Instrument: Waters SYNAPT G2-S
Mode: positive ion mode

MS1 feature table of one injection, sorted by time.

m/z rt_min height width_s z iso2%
157.997 4.14 1.2e2 5 - -
125.980 4.14 2.9e2 3 - -
136.924 4.14 2.8e2 5 - -
141.977 4.14 2.2e2 2 - -
284.238 4.14 2.1e2 13 - -
181.105 4.14 1.9e2 9 - -
92.959 4.14 1.2e2 3 - -
133.095 4.14 6.9e1 4 - -
98.954 4.15 4.1e2 11 - -
184.991 4.15 2.3e2 5 - -
130.001 4.15 1.7e2 4 - -
280.874 4.15 1.6e2 3 - -
199.174 4.15 1.2e2 4 - -
199.144 4.15 7.9e1 4 - -
142.956 4.15 2.8e2 2 - -
98.963 4.15 2.0e2 7 - -
184.987 4.15 1.9e2 8 - -
136.927 4.15 1.6e2 6 - -
258.887 4.15 1.4e2 2 - -
152.973 4.15 8.7e1 3 - -
126.981 4.16 2.8e2 3 - -
170.091 4.16 1.7e2 3 - -
145.030 4.16 1.3e2 3 - -
223.904 4.16 9.5e1 6 - -
96.965 4.16 8.8e1 3 - -
110.002 4.17 1.3e2 3 - -
91.047 4.17 1.3e2 3 - -
149.018 4.18 2.9e2 2 - -
167.088 4.18 9.5e1 8 - -
384.273 4.18 8.5e1 4 - -
355.076 4.18 7.1e1 3 - -
191.935 4.18 3.0e2 7 - -
183.111 4.18 2.8e2 2 - -
214.915 4.18 2.8e2 8 - -
142.959 4.18 2.1e2 13 - -
114.957 4.18 1.9e2 3 - -
136.916 4.18 1.9e2 5 - -
174.144 4.18 1.6e2 7 - -
193.926 4.18 1.6e2 4 - -
109.962 4.18 1.5e2 8 - -
140.954 4.18 7.7e1 7 - -
301.076 4.19 3.9e2 3 - -
429.248 4.20 2.1e2 7 - -
135.984 4.20 1.7e2 2 - -
78.977 4.20 1.5e2 4 - -
177.122 4.20 1.4e2 4 - -
241.884 4.20 9.8e1 4 - -
155.149 4.20 7.2e1 2 - -
170.972 4.20 3.5e2 8 - -
176.980 4.20 1.5e2 6 - -
279.862 4.20 8.3e1 6 - -
312.326 4.21 2.3e2 7 - -
181.928 4.21 2.2e2 5 - -
94.959 4.21 1.7e2 9 - -
209.976 4.21 1.2e2 5 - -
207.980 4.21 1.1e2 5 - -
182.027 4.21 1.1e2 5 - -
192.155 4.24 3.6e2 14 - -
195.907 4.24 2.1e2 5 - -
130.002 4.24 1.8e2 5 - -
210.108 4.24 1.5e2 6 - -
92.994 4.24 1.4e2 5 - -
88.975 4.24 1.1e2 6 - -
302.080 4.24 1.1e2 5 - -
156.956 4.24 8.8e1 5 - -
111.962 4.25 2.9e2 18 - -
101.958 4.25 1.3e2 5 - -
124.950 4.25 1.2e2 6 - -
268.912 4.26 2.4e2 8 - -
142.954 4.26 1.9e2 7 - -
122.053 4.26 1.3e2 9 - -
301.077 4.27 2.7e2 9 - -
182.956 4.27 2.7e2 2 - -
138.966 4.27 2.0e2 7 - -
116.969 4.27 1.9e2 7 - -
179.102 4.27 1.3e2 4 - -
140.993 4.27 1.1e2 7 - -
154.976 4.28 2.0e2 17 - -
118.080 4.28 1.6e2 21 - -
192.935 4.28 1.2e2 10 - -
258.884 4.28 1.0e2 6 - -
161.091 4.29 1.7e2 21 - -
172.970 4.29 1.3e2 5 - -
280.872 4.29 1.1e2 3 - -
187.121 4.30 1.9e2 2 - -
120.004 4.30 1.8e2 4 - -
136.915 4.30 1.2e2 4 - -
166.951 4.30 1.1e2 4 - -
191.938 4.31 3.3e2 9 - -
214.138 4.31 2.0e2 5 - -
170.090 4.31 1.8e2 2 - -
136.921 4.31 1.8e2 2 - -
262.860 4.31 1.0e2 7 - -
137.958 4.31 3.5e2 3 - -
114.959 4.31 2.0e2 3 - -
163.034 4.31 1.3e2 9 - -
201.885 4.31 1.0e2 4 - -
218.925 4.32 1.8e2 2 - -
236.936 4.32 1.3e2 4 - -
143.952 4.33 1.4e2 3 - -
141.929 4.33 1.4e2 9 - -
177.124 4.33 1.4e2 6 - -
135.074 4.33 1.2e2 5 - -
172.974 4.33 1.2e2 5 - -
250.951 4.33 1.2e2 3 - -
184.881 4.34 1.3e2 4 - -
161.007 4.34 3.1e2 10 - -
157.078 4.34 2.5e2 4 - -
139.958 4.34 2.0e2 3 - -
136.925 4.34 1.8e2 4 - -
368.271 4.34 1.2e2 7 - -
155.969 4.34 6.0e1 3 - -
102.007 4.35 2.4e2 2 - -
126.979 4.35 1.5e2 3 - -
127.949 4.35 1.1e2 8 - -
209.925 4.36 2.7e2 5 - -
112.949 4.36 1.5e2 4 - -
172.129 4.36 1.5e2 7 - -
222.954 4.36 9.8e1 11 - -
145.947 4.36 8.9e1 4 - -
170.973 4.36 4.1e2 10 - -
142.963 4.36 1.8e2 2 - -
110.002 4.36 1.1e2 5 - -
131.075 4.38 1.5e2 2 - -
116.022 4.38 1.2e2 5 - -
145.952 4.38 9.4e1 3 - -
140.960 4.39 3.5e2 4 - -
192.945 4.39 2.3e2 6 - -
181.930 4.39 1.6e2 9 - -
193.914 4.39 9.1e1 7 - -
117.927 4.39 6.1e1 2 - -
192.156 4.39 4.0e2 3 - -
142.955 4.39 1.9e2 7 - -
413.273 4.39 1.9e2 4 - -
96.965 4.39 1.1e2 4 - -
112.965 4.39 1.1e2 8 - -
70.935 4.39 7.4e1 5 - -
141.977 4.40 1.7e2 5 - -
192.936 4.40 1.1e2 4 - -
136.915 4.42 2.0e2 4 - -
213.886 4.42 1.4e2 10 - -
122.089 4.42 1.0e2 6 - -
138.985 4.45 1.1e2 5 - -
195.997 4.45 9.1e1 4 - -
183.110 4.45 2.6e2 2 - -
137.959 4.45 2.3e2 6 - -
199.177 4.45 2.0e2 8 - -
197.124 4.45 1.8e2 12 - -
246.860 4.45 1.2e2 4 - -
148.034 4.45 9.9e1 4 - -
135.074 4.45 9.9e1 6 - -
142.961 4.46 1.9e2 4 - -
241.881 4.46 1.4e2 3 - -
156.037 4.47 4.3e2 6 - -
171.144 4.47 3.1e2 12 - -
136.926 4.47 2.1e2 5 - -
118.058 4.47 1.3e2 6 - -
186.919 4.47 7.4e1 3 - -
172.128 4.47 2.6e2 3 - -
116.970 4.47 2.4e2 6 - -
281.100 4.47 1.7e2 12 - -
284.238 4.47 1.6e2 4 - -
208.940 4.47 1.2e2 3 - -
91.047 4.47 9.7e1 3 - -
123.075 4.47 8.1e1 3 - -
126.965 4.48 3.0e2 2 - -
214.913 4.48 3.0e2 6 - -
312.327 4.48 2.0e2 9 - -
201.884 4.48 1.5e2 4 - -
209.983 4.48 1.3e2 3 - -
391.269 4.48 7.1e1 3 - -
182.185 4.48 5.8e1 3 - -
195.908 4.49 3.4e2 9 - -
99.962 4.49 2.5e2 3 - -
126.097 4.49 1.0e2 4 - -
98.962 4.49 8.6e1 3 - -
293.109 4.50 1.2e2 4 - -
133.059 4.50 1.2e2 4 - -
187.124 4.50 1.0e2 4 - -
193.929 4.50 1.4e2 3 - -
179.912 4.50 1.4e2 5 - -
135.985 4.50 1.3e2 7 - -
90.970 4.50 1.1e2 3 - -
179.059 4.50 9.9e1 6 - -
143.952 4.50 9.2e1 3 - -
190.929 4.51 2.8e2 9 - -
138.959 4.51 1.3e2 11 - -
109.963 4.51 1.2e2 5 - -
383.262 4.51 9.0e1 4 - -
177.123 4.51 8.6e1 3 - -
213.886 4.51 7.8e1 4 - -
156.956 4.52 1.4e2 4 - -
162.932 4.52 1.1e2 6 - -
138.984 4.52 9.1e1 4 - -
209.926 4.53 1.6e2 6 - -
200.141 4.54 3.9e2 3 - -
268.912 4.54 2.4e2 7 - -
100.926 4.54 1.6e2 5 - -
218.927 4.54 1.5e2 3 - -
145.030 4.54 1.4e2 13 - -
